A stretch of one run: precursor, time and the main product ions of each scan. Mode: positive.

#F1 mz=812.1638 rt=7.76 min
184.0727, 100 / 812.1646, 96 / 809.6573, 60 / 810.6391, 59 / 777.6109, 43 / 752.5873, 41 / 628.5886, 35 / 626.5907, 31 / 787.6797, 31 / 787.6487, 28 / 809.6276, 22 / 628.6068, 18 / 788.6760, 17 / 793.7078, 11 / 627.5800, 10 / 776.6024, 8 / 752.6282, 8 / 631.6201, 8 / 788.6512, 6 / 652.5938, 5

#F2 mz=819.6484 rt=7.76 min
819.6553, 100 / 761.5732, 11 / 184.0716, 6 / 760.6176, 6 / 612.6078, 5 / 760.6340, 4 / 586.5945, 3 / 636.6147, 3 / 630.6313, 3 / 761.6052, 3 / 760.5383, 3 / 790.1085, 2 / 429.2293, 2 / 346.0161, 1 / 86.0998, 1 / 604.6090, 1

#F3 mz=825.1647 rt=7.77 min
184.0725, 100 / 776.5961, 42 / 813.6651, 34 / 825.1654, 26 / 814.6552, 26 / 813.7181, 22 / 813.6936, 16 / 819.6505, 13 / 814.6877, 13 / 819.6707, 10 / 86.0966, 6 / 185.0851, 5 / 124.9948, 4 / 814.7201, 3

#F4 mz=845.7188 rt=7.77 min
787.6637, 100 / 184.0739, 18 / 845.7222, 16

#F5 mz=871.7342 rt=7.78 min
813.6813, 100 / 871.7391, 21 / 184.0737, 17 / 812.5812, 4

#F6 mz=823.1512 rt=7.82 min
184.0727, 100 / 823.1614, 69 / 809.6509, 69 / 810.6524, 44 / 776.5835, 26 / 639.5784, 25 / 809.6794, 23 / 764.5872, 20 / 639.5988, 11 / 750.5809, 8 / 777.5909, 7 / 763.5805, 7 / 652.5795, 6 / 763.6028, 5 / 640.6014, 5 / 626.5826, 5 / 185.0843, 3 / 627.5882, 3

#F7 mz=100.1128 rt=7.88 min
55.0577, 100 / 100.1137, 95 / 83.0874, 73 / 53.0406, 4

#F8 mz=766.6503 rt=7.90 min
766.6578, 100 / 707.4988, 30 / 526.3215, 28 / 581.5386, 27 / 184.0717, 26 / 236.2213, 15 / 264.2599, 8

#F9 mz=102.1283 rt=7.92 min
102.1302, 100 / 60.0479, 23 / 60.0834, 19 / 58.0701, 1

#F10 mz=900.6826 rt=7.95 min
900.6823, 100 / 184.0742, 13 / 813.6907, 10 / 717.6049, 2 / 604.3790, 1 / 841.6004, 1 / 124.9998, 1

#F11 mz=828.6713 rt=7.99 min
184.0734, 100 / 185.0754, 12 / 769.5013, 8 / 810.6923, 4 / 623.5166, 4 / 826.0472, 4

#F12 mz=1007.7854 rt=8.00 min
617.5072, 100 / 413.2643, 71 / 1007.7769, 49

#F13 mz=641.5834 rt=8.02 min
606.5469, 100 / 641.5760, 88 / 339.2900, 29 / 340.2926, 25 / 341.2893, 22 / 605.5377, 16 / 605.5715, 12 / 342.2766, 7 / 342.3053, 7

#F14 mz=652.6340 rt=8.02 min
652.6411, 100 / 355.2794, 70 / 435.3407, 56 / 355.2943, 51 / 379.2770, 40 / 547.4732, 32 / 407.3072, 14

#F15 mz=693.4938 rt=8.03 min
321.2062, 100 / 377.2403, 62 / 576.5594, 12

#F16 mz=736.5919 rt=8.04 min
736.5936, 100 / 369.3515, 43 / 719.5874, 19 / 577.5172, 14 / 333.2151, 11 / 351.2149, 8 / 701.5698, 8 / 184.0707, 6 / 719.5401, 4 / 339.2906, 3

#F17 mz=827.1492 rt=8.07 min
184.0722, 100 / 827.1578, 44 / 767.6198, 15 / 641.6020, 10 / 764.6219, 7 / 124.9969, 4 / 767.5694, 4 / 767.5948, 4

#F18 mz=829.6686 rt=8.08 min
184.0710, 100 / 811.6807, 97 / 823.6703, 45 / 185.0772, 25 / 649.6467, 14 / 770.4813, 12 / 630.6174, 7 / 186.0764, 5 / 769.5375, 4 / 764.6082, 4

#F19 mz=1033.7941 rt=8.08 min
643.5265, 100 / 1033.8033, 42 / 413.2628, 32

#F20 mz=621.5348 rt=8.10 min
603.5365, 100 / 603.5846, 73 / 621.5406, 37 / 603.6002, 31 / 339.2925, 30 / 585.5742, 29 / 263.2570, 22 / 573.5839, 17 / 262.2636, 14 / 262.2488, 8

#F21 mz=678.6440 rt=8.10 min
678.6525, 100 / 381.3030, 41 / 661.5538, 36 / 601.5328, 32 / 379.2854, 32 / 580.5242, 8 / 59.0664, 5

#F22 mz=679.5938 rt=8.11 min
679.5969, 100 / 59.0618, 11 / 263.2371, 6 / 382.3081, 3

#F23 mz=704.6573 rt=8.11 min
704.6675, 100 / 184.0746, 45 / 59.0625, 8 / 185.0749, 5

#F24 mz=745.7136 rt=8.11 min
628.5973, 100 / 646.6196, 78 / 628.6232, 63 / 646.5895, 42 / 604.5391, 29 / 264.2671, 26 / 745.7039, 13 / 184.0691, 13 / 262.2563, 13 / 463.3337, 4 / 347.2250, 4 / 319.1948, 3

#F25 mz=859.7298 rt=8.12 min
801.6839, 100 / 184.0708, 33 / 184.0863, 17 / 800.5014, 5 / 676.5987, 5

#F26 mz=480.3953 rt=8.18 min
480.3987, 100 / 420.3193, 83 / 88.1143, 25 / 88.1182, 10 / 89.1153, 5

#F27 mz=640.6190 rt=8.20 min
640.6207, 100 / 605.5401, 32 / 622.6302, 28 / 622.6080, 23 / 339.2883, 10 / 282.2847, 9 / 604.5466, 7 / 318.2953, 7 / 340.3498, 5

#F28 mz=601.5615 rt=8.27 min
601.5624, 100 / 528.4771, 25 / 415.2533, 7 / 416.2572, 6 / 528.4507, 3 / 502.4648, 3 / 383.3068, 2 / 177.1127, 2 / 222.1431, 2 / 133.0822, 1

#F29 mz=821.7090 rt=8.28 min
821.7024, 100 / 762.6309, 23 / 638.6434, 10 / 632.6342, 2 / 638.5601, 2 / 763.5934, 2 / 608.6340, 2 / 264.2897, 1 / 430.2527, 1 / 762.5994, 1 / 184.0696, 1 / 762.5844, 1

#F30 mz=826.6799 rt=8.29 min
826.6683, 100 / 815.7005, 35 / 184.0730, 19 / 778.6152, 5 / 654.6187, 4 / 816.7138, 2 / 767.6061, 2 / 814.6843, 1

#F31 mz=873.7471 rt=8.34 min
815.6992, 100 / 873.7480, 21 / 184.0723, 15 / 814.5803, 6 / 786.5952, 5

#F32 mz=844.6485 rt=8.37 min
786.6041, 100 / 844.6518, 83 / 827.6514, 38 / 184.0713, 21 / 837.6779, 13 / 785.5114, 10 / 784.6157, 6 / 588.4595, 6

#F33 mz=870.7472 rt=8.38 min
812.5946, 100 / 184.0741, 57 / 810.6563, 49 / 812.6250, 46 / 838.6913, 38 / 783.5643, 36 / 562.4180, 31 / 654.6003, 25 / 783.5920, 18

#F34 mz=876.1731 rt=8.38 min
876.1744, 100 / 184.0723, 58 / 837.6879, 48 / 846.1749, 40 / 778.6021, 37 / 816.6033, 28 / 837.6610, 13 / 857.7127, 12 / 788.6594, 11 / 846.6603, 8 / 826.1735, 8 / 817.6679, 8 / 817.6982, 4 / 816.5907, 4 / 794.5524, 4 / 124.9992, 3

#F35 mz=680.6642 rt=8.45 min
680.6639, 100 / 663.4537, 52 / 381.2985, 24 / 607.3877, 22 / 383.3146, 19 / 495.2667, 17 / 519.4445, 17 / 463.3752, 16 / 59.0631, 12 / 551.3329, 10 / 407.3154, 8 / 603.5280, 8 / 575.5064, 7 / 409.3307, 6 / 437.3601, 5 / 435.3432, 5 / 491.3980, 5 / 369.3518, 4 / 663.5743, 4 / 645.5700, 4 / 581.6101, 2 / 547.4982, 2

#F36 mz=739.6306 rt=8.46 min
739.6270, 100 / 59.0636, 6 / 680.5092, 3 / 370.3577, 3 / 369.3513, 2

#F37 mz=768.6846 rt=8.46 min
768.6760, 100 / 88.1138, 15 / 184.0727, 15 / 709.5329, 7 / 282.2827, 4 / 279.0833, 4 / 751.5374, 3 / 579.5396, 3 / 709.4859, 3 / 369.3450, 2 / 627.5057, 2 / 88.0715, 1 / 389.3114, 1

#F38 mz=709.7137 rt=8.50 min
604.5858, 100 / 88.1144, 72 / 59.0645, 8

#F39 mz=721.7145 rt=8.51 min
604.5854, 100 / 622.6158, 78 / 580.5334, 50 / 721.7194, 39 / 369.3544, 33 / 236.2368, 26 / 321.2072, 26 / 592.4933, 24 / 586.6092, 24 / 59.0629, 22 / 370.3525, 19 / 580.5497, 18 / 604.6204, 15 / 377.2287, 14 / 323.2214, 13 / 661.4892, 13 / 661.5110, 13 / 622.6434, 12 / 184.0717, 7 / 59.0696, 6 / 451.2243, 5

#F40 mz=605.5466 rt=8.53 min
605.5464, 100 / 236.2417, 5 / 59.0610, 4 / 57.0703, 1

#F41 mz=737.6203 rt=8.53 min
579.5231, 100 / 88.1135, 88 / 132.1354, 24

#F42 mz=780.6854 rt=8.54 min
780.6844, 100 / 721.4788, 16 / 597.4870, 12 / 100.1132, 7 / 184.0741, 6 / 745.6234, 4 / 351.1873, 2 / 369.3650, 2 / 575.4935, 2 / 146.9821, 2 / 83.0867, 1 / 727.5979, 1 / 597.4588, 1 / 491.3303, 1

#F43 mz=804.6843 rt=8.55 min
804.6854, 100 / 414.2709, 60 / 413.2675, 58 / 745.4882, 12 / 184.0727, 8 / 100.1129, 7 / 621.4772, 6 / 745.4588, 6 / 745.4764, 3 / 787.6309, 3 / 369.3463, 3 / 744.5672, 2 / 719.5245, 2 / 599.5073, 2

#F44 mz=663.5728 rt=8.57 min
645.6260, 100 / 663.5633, 66 / 495.2622, 55 / 278.2820, 41 / 607.3887, 38 / 644.6308, 31 / 551.3229, 26 / 627.6190, 22 / 645.6588, 16 / 562.3986, 10 / 266.2951, 10 / 279.2822, 8 / 645.5437, 7 / 369.3503, 7 / 576.4177, 7 / 439.2157, 5 / 279.2917, 4 / 295.2169, 4 / 615.6252, 4

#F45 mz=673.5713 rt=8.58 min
673.6104, 100 / 673.5619, 37 / 672.6333, 11 / 672.6124, 8 / 673.6741, 2

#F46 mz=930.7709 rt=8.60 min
930.7640, 100 / 895.7303, 17 / 613.4749, 15 / 601.5156, 10 / 877.7237, 9 / 615.4974, 6 / 771.5962, 4 / 829.7178, 4 / 184.0709, 3 / 491.3738, 3 / 577.5175, 3 / 795.6410, 2 / 870.5922, 2 / 493.3943, 2 / 277.2161, 2 / 771.6221, 2 / 533.4241, 2 / 633.4833, 2 / 603.5352, 2 / 531.3971, 2 / 871.5717, 1 / 833.5397, 1

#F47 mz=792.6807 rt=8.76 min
792.6841, 100 / 88.1139, 21 / 184.0767, 10 / 310.3040, 9 / 385.2749, 6 / 603.5208, 6 / 774.5693, 5 / 89.1176, 4 / 732.6215, 3 / 385.2548, 2 / 607.5757, 1 / 114.0631, 1

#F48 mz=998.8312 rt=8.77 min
998.8311, 100 / 88.1130, 5 / 701.5479, 4 / 963.7691, 4 / 913.7418, 3 / 507.1585, 3 / 938.6829, 2 / 369.3626, 1 / 913.6437, 1 / 337.1440, 1

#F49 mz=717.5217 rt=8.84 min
657.2375, 100 / 610.2449, 48

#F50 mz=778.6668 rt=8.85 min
778.6647, 100 / 743.6144, 34 / 425.3257, 9 / 473.3282, 9 / 221.0476, 7 / 88.1146, 5 / 725.5831, 5 / 547.4627, 5 / 725.6161, 3 / 672.6215, 3 / 575.5054, 3 / 551.4904, 3 / 100.1140, 3 / 369.3518, 3 / 193.0205, 2 / 461.2946, 2 / 237.0386, 1 / 551.5078, 1 / 102.1288, 1 / 74.0971, 1 / 743.5723, 1

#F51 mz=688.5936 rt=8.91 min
688.5995, 100 / 503.2990, 9 / 503.3219, 4

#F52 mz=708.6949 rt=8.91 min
708.6942, 100 / 575.5030, 54 / 411.3489, 52 / 435.3471, 47 / 409.3316, 22 / 603.5294, 15 / 463.3781, 9 / 632.6516, 8 / 609.6533, 7 / 59.0637, 7 / 691.5914, 7 / 437.3575, 6 / 239.2389, 6 / 519.4445, 6 / 264.2683, 4 / 437.3777, 4 / 263.2378, 3 / 407.3185, 3 / 547.4945, 2 / 491.4017, 2 / 183.1690, 2

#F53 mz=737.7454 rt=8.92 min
737.7466, 100 / 88.1137, 18 / 632.6201, 15 / 632.6440, 11 / 650.6589, 7 / 650.6275, 7 / 264.2694, 4 / 614.6525, 4 / 579.5209, 3 / 720.5847, 3 / 59.0611, 1 / 702.5545, 1 / 702.5919, 1 / 720.5184, 1

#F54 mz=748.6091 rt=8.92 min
432.3330, 100

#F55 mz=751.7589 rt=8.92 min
751.7587, 100 / 634.6422, 47 / 652.6467, 26 / 633.6387, 26 / 88.1154, 23 / 102.1300, 20 / 651.6745, 10 / 632.6331, 10 / 432.3550, 6 / 432.3359, 4

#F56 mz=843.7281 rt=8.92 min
843.7234, 100 / 184.0692, 8 / 673.6360, 6 / 184.0792, 4 / 669.5604, 2 / 783.5264, 2

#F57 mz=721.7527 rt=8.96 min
721.7550, 100 / 370.3559, 36 / 369.3511, 31 / 88.1140, 30 / 580.5355, 29 / 634.6469, 27 / 704.5564, 14 / 451.2192, 11 / 59.0628, 10 / 686.6221, 8 / 622.6470, 7 / 184.0766, 6 / 686.5649, 4 / 259.2436, 3 / 336.2287, 3 / 287.2727, 3 / 397.2834, 3 / 337.2647, 2 / 579.5460, 2 / 185.0786, 2 / 288.2783, 2 / 234.2290, 2

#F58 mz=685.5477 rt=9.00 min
685.5509, 100 / 467.4065, 14 / 440.3753, 12 / 468.4105, 7 / 439.3836, 5 / 317.2063, 4 / 356.0720, 3 / 342.0271, 2

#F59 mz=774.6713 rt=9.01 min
774.6754, 100 / 88.1102, 30 / 184.0718, 16 / 295.0973, 13 / 185.0763, 11 / 369.3585, 4

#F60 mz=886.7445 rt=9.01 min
886.7395, 100 / 851.7048, 49 / 589.4855, 26 / 869.7372, 21 / 615.4941, 9 / 591.4892, 8 / 599.4843, 7 / 599.5144, 7 / 549.5084, 7 / 851.7350, 7 / 724.6870, 6 / 589.4548, 5 / 577.5121, 5 / 869.6986, 4 / 613.4849, 4 / 575.4771, 4 / 184.0724, 3 / 785.5710, 2 / 573.4795, 2 / 549.4905, 2

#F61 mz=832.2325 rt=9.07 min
832.2296, 100 / 355.0712, 25 / 281.0533, 24 / 184.0733, 22 / 503.0986, 17 / 341.0142, 9 / 221.0832, 6 / 602.5181, 6 / 124.9954, 3 / 147.0612, 2

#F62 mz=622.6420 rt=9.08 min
622.6478, 100 / 321.2786, 40 / 604.6417, 22 / 268.2989, 17 / 325.3164, 12 / 354.3653, 10 / 354.3871, 5 / 604.6274, 5

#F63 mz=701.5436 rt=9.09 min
701.5416, 100 / 333.2049, 9

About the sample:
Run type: pooled QC
Method: positive mode
Dataset: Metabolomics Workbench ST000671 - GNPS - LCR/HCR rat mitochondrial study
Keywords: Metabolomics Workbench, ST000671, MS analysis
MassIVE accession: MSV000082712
